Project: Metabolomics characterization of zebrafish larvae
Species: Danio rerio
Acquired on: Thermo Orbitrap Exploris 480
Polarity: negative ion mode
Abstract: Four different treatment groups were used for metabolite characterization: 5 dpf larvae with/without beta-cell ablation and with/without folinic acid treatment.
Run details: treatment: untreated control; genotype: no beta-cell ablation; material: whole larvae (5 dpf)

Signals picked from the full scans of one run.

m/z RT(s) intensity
119.035 641 6.1e5
94.981 641 2.8e5
252.988 642 7.0e4
114.020 642 5.7e4
271.999 643 5.8e4
191.020 644 3.6e5
227.005 644 1.3e5
174.954 644 1.2e5
279.039 644 6.1e4
179.038 645 3.2e5
187.120 645 2.2e5
154.947 645 1.6e5
323.146 645 6.4e4
123.902 645 6.1e4
129.019 645 5.6e4
265.075 645 2.1e5
131.083 645 1.1e5
111.020 645 7.1e4
165.023 645 5.8e4
232.979 646 2.7e5
183.113 646 2.4e5
120.032 646 2.2e5
243.062 646 1.2e5
255.107 646 9.8e4
96.976 646 6.3e4
133.014 647 5.3e5
166.984 647 2.1e5
196.994 647 4.3e5
112.986 647 4.1e5
89.024 648 1.5e5
94.981 649 2.6e5
104.043 649 1.9e5
103.042 649 6.6e4
117.046 649 1.3e5
165.040 649 6.1e4
85.030 649 5.9e4
119.035 651 6.4e5
101.024 651 1.8e5
115.040 651 1.5e5
113.024 651 5.4e4
116.929 652 5.8e5
102.020 652 9.9e4
140.986 652 2.8e5
232.925 654 2.1e5
218.964 654 1.0e5
103.043 654 5.5e4
89.024 655 1.4e5
250.982 657 7.7e4
83.025 659 1.1e5
154.062 660 4.8e5
89.024 660 1.5e5
117.046 660 1.3e5
87.009 660 1.0e5
202.066 660 5.7e4
105.019 662 1.3e5
94.981 663 2.5e5
226.996 664 5.9e4
165.023 666 6.1e4
182.032 667 6.7e4
210.932 667 1.0e5
208.935 669 2.3e5
185.028 670 4.2e5
112.052 671 1.5e5
173.958 671 1.4e5
171.139 671 6.1e4
112.986 672 4.1e5
156.997 672 1.5e5
192.911 672 1.4e5
103.042 672 7.4e4
273.883 672 1.3e5
286.912 674 5.5e4
105.019 675 1.2e5
112.986 675 3.8e5
97.041 675 9.0e4
196.903 677 1.4e5
96.970 679 6.0e5
89.024 680 1.4e5
83.025 680 1.2e5
103.043 685 6.1e4
85.004 686 5.6e5
227.202 687 5.5e4
202.091 689 5.7e4
74.025 696 8.1e4
96.009 696 5.5e4
85.004 699 5.4e5
182.989 701 1.5e5
99.006 701 1.1e5
162.982 701 9.8e4
114.934 701 6.5e4
146.025 701 6.2e4
202.091 701 6.1e4
157.123 702 8.4e4
134.895 703 6.7e4
130.087 703 5.5e4
126.965 705 3.2e5
120.032 705 2.5e5
161.046 705 1.1e5
129.056 705 9.3e4
143.071 705 6.9e4
195.906 706 4.3e5
121.029 706 3.8e5
157.087 706 1.2e5
171.103 706 1.1e5
150.042 706 6.0e4
151.040 707 7.7e4
112.986 709 3.6e5
350.861 710 7.1e4
117.929 713 1.4e5
171.066 714 5.3e4
85.004 715 5.1e5
272.883 719 4.9e5
112.986 719 3.8e5
94.981 719 1.8e5
237.952 719 8.2e4
103.042 719 7.4e4
236.953 721 5.9e5
274.880 721 6.8e4
98.972 726 1.0e5
124.002 730 2.5e5
142.020 730 8.5e4
96.976 730 5.6e4
127.001 731 5.9e5
112.986 731 3.3e5
78.959 731 5.5e4
89.024 731 1.6e5
215.960 732 9.1e4
96.970 734 5.4e5
143.916 734 2.7e5
121.029 736 3.5e5
89.024 736 1.9e5
91.004 736 1.1e5
103.015 736 9.6e4
112.986 737 3.1e5
115.040 737 1.5e5
185.043 737 7.3e4
176.936 740 2.1e5
223.020 740 1.0e5
116.929 740 5.8e5
85.004 741 5.5e5
83.025 741 1.1e5
126.965 742 3.1e5
120.032 742 2.3e5
94.981 744 1.2e5
85.004 745 3.6e5
119.035 747 6.3e5
305.023 747 6.9e4
116.929 751 6.0e5
242.873 751 4.3e5
299.006 751 6.4e4
112.986 751 2.9e5
159.894 751 2.6e5
161.894 751 1.7e5
135.045 751 7.8e4
232.975 752 1.2e5
85.004 754 3.5e5
120.032 754 2.2e5
202.066 754 5.8e4
112.986 755 3.3e5
241.870 755 6.8e4
174.992 756 6.3e4
239.871 757 4.3e5
160.893 757 2.8e5
158.893 757 1.5e5
112.015 757 6.0e4
318.848 757 8.6e4
164.895 758 1.7e5
97.041 760 7.7e4
116.929 760 6.1e5
112.986 760 3.6e5
315.849 760 6.7e4
143.916 761 3.5e5
156.895 761 2.3e5
185.963 761 1.7e5
255.881 761 5.3e4
188.011 762 7.2e4
316.847 762 6.2e4
210.901 763 6.3e4
315.938 763 6.0e4
202.987 763 3.5e5
85.004 764 3.4e5
202.066 765 5.4e4
202.026 766 2.6e5
111.020 766 5.3e4
234.976 768 6.7e4
236.870 768 4.6e5
162.893 768 4.3e5
186.008 771 1.2e5
189.007 771 1.0e5
134.047 771 6.4e4
99.926 771 5.9e4
187.905 771 5.9e4
255.233 772 2.4e5
236.992 773 1.3e5
185.011 773 9.2e4
169.995 774 1.7e5
283.029 774 8.8e4
85.004 774 3.0e5
196.903 775 1.4e5
192.911 775 1.2e5
105.019 776 1.4e5
